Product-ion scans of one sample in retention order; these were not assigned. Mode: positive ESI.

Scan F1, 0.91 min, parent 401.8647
mz: [127.0838, 144.0803, 146.0620, 147.0627, 159.0906, 188.0707, 189.0742, 205.0966]
intensity: [45, 79, 324, 47, 55, 999, 118, 246]

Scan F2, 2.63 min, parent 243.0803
mz: [85.0111, 86.0983, 97.0108, 98.0054, 114.0378, 114.0546, 140.0539, 141.0586, 243.0792]
intensity: [53, 41, 64, 47, 43, 162, 999, 92, 214]

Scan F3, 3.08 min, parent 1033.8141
mz: [127.0877, 141.1003, 155.0807, 169.0995, 190.0825, 226.1189, 283.1428, 297.1518, 341.1472, 354.1744, 358.1737, 359.1742, 398.1694, 415.1942, 416.1926, 425.2104, 486.2304, 487.2389, 557.2724, 597.2620, 614.2864, 782.3736, 848.3883, 871.7487, 872.4078, 875.8983, 940.4344, 940.9376, 941.4352, 1025.4612, 1025.9705, 1026.4529, 1026.4910, 1028.1310, 1033.8108]
intensity: [71, 110, 160, 146, 99, 332, 161, 113, 123, 110, 874, 182, 279, 999, 275, 66, 355, 110, 126, 85, 84, 89, 69, 79, 79, 83, 403, 305, 278, 92, 169, 67, 67, 123, 696]

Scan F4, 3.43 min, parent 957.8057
mz: [171.0770, 242.1115, 256.1318, 260.1593, 269.1245, 284.1603, 285.1205, 287.1350, 303.1302, 312.1669, 330.1762, 340.1611, 355.1999, 356.1940, 358.1728, 390.1982, 412.2181, 430.2302, 431.2344, 455.2615, 483.2531, 570.2510, 641.3253, 712.3589, 840.4141, 840.7486, 841.0811, 841.4155, 860.4149, 895.4473, 895.7863, 896.1195, 896.4485, 957.8037]
intensity: [360, 150, 152, 179, 261, 256, 229, 312, 287, 162, 599, 387, 203, 168, 999, 486, 288, 687, 147, 162, 274, 191, 326, 263, 787, 912, 590, 349, 149, 228, 350, 228, 179, 591]

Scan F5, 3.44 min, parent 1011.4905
mz: [171.0756, 188.1012, 230.1132, 242.1135, 256.1302, 256.1667, 257.1255, 269.1255, 284.1610, 287.1335, 299.1307, 312.1675, 330.1777, 340.1602, 355.1985, 358.1724, 359.1752, 396.2263, 412.2200, 426.2361, 455.2618, 483.2522, 513.2626, 528.2431, 585.2992, 641.3250, 712.3571, 713.3640, 840.4122, 892.1024, 892.4364, 892.7719, 893.1036, 893.4377, 938.4507, 1011.4950]
intensity: [216, 104, 148, 116, 126, 127, 133, 266, 261, 215, 105, 184, 503, 301, 165, 809, 118, 129, 167, 91, 140, 194, 99, 149, 317, 392, 191, 103, 108, 410, 579, 405, 357, 189, 109, 999]

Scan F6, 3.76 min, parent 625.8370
mz: [127.0869, 155.0820, 169.1335, 540.0047, 541.0081, 622.0275, 623.0308, 624.0334]
intensity: [90, 140, 41, 72, 68, 408, 999, 184]

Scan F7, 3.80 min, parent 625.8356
mz: [155.0816, 477.9900, 540.0054, 541.0097, 622.0275, 623.0314, 624.0338]
intensity: [42, 45, 100, 92, 623, 999, 164]

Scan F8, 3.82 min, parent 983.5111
mz: [128.0700, 163.1065, 169.1329, 171.0766, 197.1285, 200.1030, 229.1312, 242.1493, 257.1233, 258.1284, 268.1667, 270.1449, 271.1765, 291.1669, 299.1399, 299.1701, 325.1866, 341.1805, 342.2132, 343.2174, 370.2082, 371.2117, 398.2037, 441.2454, 469.2429, 470.2388, 629.3240, 639.3483, 710.3860, 890.7100, 890.9600, 891.2112, 891.4659, 891.7108, 891.9650, 983.5109]
intensity: [83, 103, 90, 279, 124, 128, 102, 157, 716, 101, 153, 274, 96, 123, 88, 164, 138, 190, 999, 177, 852, 179, 125, 184, 311, 101, 163, 191, 114, 300, 495, 419, 316, 195, 83, 547]

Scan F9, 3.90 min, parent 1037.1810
mz: [127.0847, 155.0807, 169.1334, 171.0779, 226.1198, 268.1299, 285.1217, 303.1308, 325.1490, 337.1505, 357.1503, 382.1724, 383.1528, 387.2099, 400.1836, 401.1839, 439.1918, 440.1769, 457.2037, 458.2104, 570.2470, 570.2853, 598.2832, 627.3774, 653.3152, 655.3051, 710.3461, 795.4009, 942.9838, 993.1638, 1028.0389, 1028.5200, 1029.0305, 1029.5072, 1033.5176, 1034.5044]
intensity: [121, 171, 86, 100, 142, 159, 87, 238, 78, 62, 66, 65, 117, 65, 999, 188, 109, 113, 761, 120, 66, 75, 135, 72, 87, 97, 68, 106, 66, 65, 105, 138, 128, 64, 63, 64]

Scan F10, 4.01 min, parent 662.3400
mz: [86.0959, 101.0694, 102.0561, 104.0534, 110.0691, 120.0796, 129.1019, 136.0753, 137.0785, 141.1017, 155.0839, 159.0753, 169.1319, 183.1510, 201.0872, 201.1279, 205.1151, 219.1096, 223.1543, 228.1733, 231.1231, 232.1335, 251.1507, 265.1165, 293.1122, 294.1131, 364.1492, 494.2968, 516.2871, 560.2815, 565.3195, 586.3099, 622.0260, 658.8419, 659.3530, 662.3380]
intensity: [97, 86, 200, 123, 178, 310, 465, 999, 79, 76, 104, 147, 111, 104, 85, 89, 184, 84, 174, 143, 176, 79, 181, 494, 463, 85, 202, 79, 106, 119, 147, 106, 441, 139, 150, 418]

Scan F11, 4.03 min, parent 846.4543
mz: [86.0960, 157.1330, 185.1280, 189.0870, 219.1345, 230.0767, 299.1704, 320.1808, 343.1602, 344.1453, 397.1707, 414.1982, 415.1899, 416.1921, 426.1977, 433.2646, 444.2088, 445.1908, 482.2595, 497.2357, 498.2196, 499.2858, 500.2808, 510.2551, 515.2431, 527.2825, 528.2760, 610.3199, 611.3060, 628.3274, 629.3220, 697.3501, 698.3448, 715.3594, 716.3561, 846.4545]
intensity: [52, 156, 257, 64, 70, 170, 121, 122, 221, 136, 93, 999, 284, 50, 58, 60, 90, 66, 93, 54, 62, 281, 126, 66, 66, 372, 183, 60, 80, 243, 141, 70, 60, 81, 76, 500]

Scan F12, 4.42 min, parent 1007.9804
mz: [129.1007, 199.0717, 217.0828, 314.0965, 332.1098, 383.1147, 401.1309, 402.1282, 419.1421, 420.1451, 512.1638, 530.1735, 531.1750, 548.1824, 549.1813, 550.1874, 621.2172, 676.4115, 677.4139, 679.2238, 680.2231, 747.4482, 748.4482, 750.2548, 751.2557, 752.2587, 818.4848, 841.9258, 842.4210, 842.9271, 863.3393, 864.3408, 1004.5536, 1005.5438, 1006.0236, 1007.9776]
intensity: [31, 34, 25, 42, 111, 39, 87, 35, 100, 26, 30, 194, 53, 238, 57, 26, 29, 118, 52, 156, 47, 49, 24, 146, 49, 32, 51, 27, 25, 26, 72, 34, 74, 50, 30, 999]

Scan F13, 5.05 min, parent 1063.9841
mz: [84.0801, 120.0789, 129.1013, 147.0747, 235.0915, 240.1319, 246.1432, 263.0895, 311.1732, 318.1084, 389.1875, 390.1942, 417.1802, 432.2204, 548.2212, 563.2446, 653.2968, 654.2831, 676.3159, 694.2833, 773.3538, 782.8618, 822.3786, 912.4021, 912.8951, 915.3797, 936.4500, 977.4655, 977.9651, 990.4495, 990.9472, 991.4523, 1063.9836]
intensity: [22, 25, 109, 48, 24, 24, 46, 24, 32, 35, 34, 33, 44, 32, 40, 38, 43, 24, 55, 34, 22, 28, 45, 30, 26, 30, 22, 34, 25, 41, 37, 35, 999]

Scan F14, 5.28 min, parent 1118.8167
mz: [120.0801, 129.1012, 133.0581, 186.0873, 213.0862, 215.1402, 216.0953, 217.0907, 259.1081, 260.1100, 261.1158, 277.1180, 300.1178, 301.1173, 318.1415, 336.1534, 342.1300, 346.1385, 364.1496, 365.1536, 429.1608, 431.2241, 455.2126, 658.3488, 684.2734, 705.2768, 706.2783, 757.4293, 870.5080, 1027.7861, 1028.0328, 1042.5599, 1043.5551, 1044.5684, 1114.8248, 1118.8143]
intensity: [793, 112, 124, 119, 154, 117, 95, 94, 715, 131, 90, 609, 132, 94, 169, 164, 675, 134, 429, 112, 155, 101, 219, 116, 136, 129, 99, 158, 120, 216, 173, 480, 273, 105, 114, 999]

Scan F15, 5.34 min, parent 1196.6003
mz: [120.0779, 199.1083, 212.1053, 213.0868, 234.1075, 259.1063, 260.1089, 277.1190, 278.1175, 300.1311, 313.1489, 314.1293, 318.1451, 331.1606, 332.1688, 336.1543, 342.1301, 346.1360, 364.1524, 365.1518, 427.2136, 429.1664, 445.2027, 446.2057, 573.2581, 630.2846, 684.2874, 705.2758, 970.5248, 1114.5659, 1143.8931, 1192.0948, 1192.6016, 1192.8604, 1193.1008, 1196.5961]
intensity: [231, 175, 65, 60, 84, 400, 68, 365, 67, 61, 107, 182, 72, 999, 153, 201, 304, 80, 261, 65, 77, 90, 383, 85, 73, 201, 82, 125, 63, 65, 68, 106, 90, 94, 82, 472]

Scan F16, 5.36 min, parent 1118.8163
mz: [120.0804, 129.1004, 186.0876, 207.1127, 213.0872, 259.1077, 260.1105, 277.1180, 278.1221, 314.1351, 318.1400, 336.1537, 342.1284, 343.1330, 346.1399, 364.1496, 365.1516, 429.1624, 455.2126, 576.2311, 658.3604, 684.2806, 705.2720, 757.4267, 818.3586, 870.5148, 985.5388, 1027.5347, 1028.0266, 1042.5623, 1043.5640, 1044.5739, 1114.0690, 1114.3145, 1114.5612, 1118.8175]
intensity: [493, 91, 76, 92, 126, 636, 100, 514, 71, 72, 178, 183, 453, 76, 106, 467, 75, 101, 172, 71, 121, 107, 111, 138, 70, 99, 77, 75, 82, 402, 262, 88, 81, 77, 92, 999]

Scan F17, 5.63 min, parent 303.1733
mz: [87.0285, 113.0594, 114.0627, 116.0165, 116.0529, 142.1577, 154.1629, 166.1615, 200.1484, 201.1546, 303.1745]
intensity: [41, 999, 90, 62, 80, 115, 58, 64, 300, 65, 53]

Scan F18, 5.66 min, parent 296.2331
mz: [95.0867, 109.1055, 114.0646, 133.0985, 193.1711, 194.1698, 238.1910, 264.2060, 265.2079, 296.2298]
intensity: [75, 57, 91, 50, 387, 67, 74, 999, 161, 102]

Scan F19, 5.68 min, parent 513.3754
mz: [100.1124, 117.1379, 143.1176, 144.1214, 184.0736, 203.1742, 285.2273, 286.2310, 311.2087, 345.2823, 371.2649, 427.3370, 453.3222, 513.3698]
intensity: [60, 44, 999, 130, 61, 188, 573, 128, 172, 57, 41, 50, 41, 64]

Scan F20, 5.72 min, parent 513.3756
mz: [143.1186, 144.1213, 161.1279, 184.0735, 203.1761, 285.2281, 286.2242, 311.2070, 325.0978, 513.3798]
intensity: [999, 56, 48, 108, 73, 752, 97, 91, 41, 60]

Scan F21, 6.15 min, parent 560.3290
mz: [104.1055, 184.0728, 185.0721, 258.1099, 475.3022, 499.2413, 500.2396, 542.3221, 543.3343, 544.3402]
intensity: [148, 999, 63, 47, 60, 76, 59, 175, 68, 54]

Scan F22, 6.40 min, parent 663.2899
mz: [155.0100, 229.0467, 337.2736, 338.2768, 622.0280]
intensity: [219, 90, 999, 276, 137]

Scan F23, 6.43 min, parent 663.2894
mz: [155.0099, 229.0469, 234.9760, 337.2739, 338.2768, 622.0276]
intensity: [222, 70, 45, 999, 241, 128]

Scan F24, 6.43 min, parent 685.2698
mz: [176.9919, 195.0033, 251.0299, 256.9579, 269.0397, 274.9741, 330.9930, 337.2740, 338.2763, 349.0062, 350.0145, 423.0430, 439.2217, 457.2270, 513.2638, 531.2711, 532.2663, 593.2234, 622.0282, 667.2594, 685.2714]
intensity: [183, 144, 40, 184, 222, 54, 246, 451, 99, 788, 79, 89, 69, 43, 45, 180, 34, 40, 56, 103, 999]

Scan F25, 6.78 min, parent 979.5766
mz: [216.0634, 287.2368, 306.2784, 330.2786, 337.2736, 338.2771, 361.2737, 362.2760, 460.2816, 461.2869, 478.2922, 479.2964, 480.2964, 484.2807, 485.2802, 502.2919, 503.2942, 504.2982]
intensity: [76, 48, 44, 61, 579, 128, 625, 145, 155, 41, 781, 209, 46, 179, 50, 999, 314, 51]

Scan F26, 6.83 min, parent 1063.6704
mz: [104.1070, 184.0729, 520.3389, 521.3422, 522.3453, 544.3387, 545.3419, 546.3445, 1063.6693]
intensity: [153, 286, 994, 281, 50, 999, 289, 57, 281]

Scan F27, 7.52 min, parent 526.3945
mz: [184.0731, 185.0761, 227.2004, 228.2036, 341.3050]
intensity: [999, 59, 905, 138, 79]

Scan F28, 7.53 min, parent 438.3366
mz: [227.2005, 228.2038, 335.2701, 360.3016, 361.3037, 362.3163, 363.3186, 392.3263, 406.3062, 407.3092, 438.3331]
intensity: [884, 139, 50, 210, 48, 286, 65, 42, 999, 295, 59]

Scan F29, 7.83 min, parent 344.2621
mz: [137.1062, 151.1260, 240.2666, 241.2724, 255.2121, 283.2613, 298.2549, 299.2668, 344.2635]
intensity: [216, 130, 999, 99, 110, 239, 480, 107, 522]

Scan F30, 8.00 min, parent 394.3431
mz: [114.0668, 184.0728, 291.2796, 292.2810, 334.3209, 362.3158, 363.3203, 366.3164, 394.3429]
intensity: [196, 46, 95, 57, 43, 999, 378, 62, 321]

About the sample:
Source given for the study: food metagenome
Instrument: maXis
Study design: Untargeted metabolomics of diverse complex food samples, including condiments, sauces, spices and sweeteners, extracted with ethanol. The study is a survey of food chemistry with no designed group comparison.
Preparation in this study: Standard ethanol extraction; C18 reversed-phase UHPLC on a Bruker maXis Impact, positive-mode LC-MS/MS.
Sample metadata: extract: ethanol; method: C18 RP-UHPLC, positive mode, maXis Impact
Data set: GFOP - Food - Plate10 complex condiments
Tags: Global FoodOmics, GFOP, food, complex, condiment, metabolome
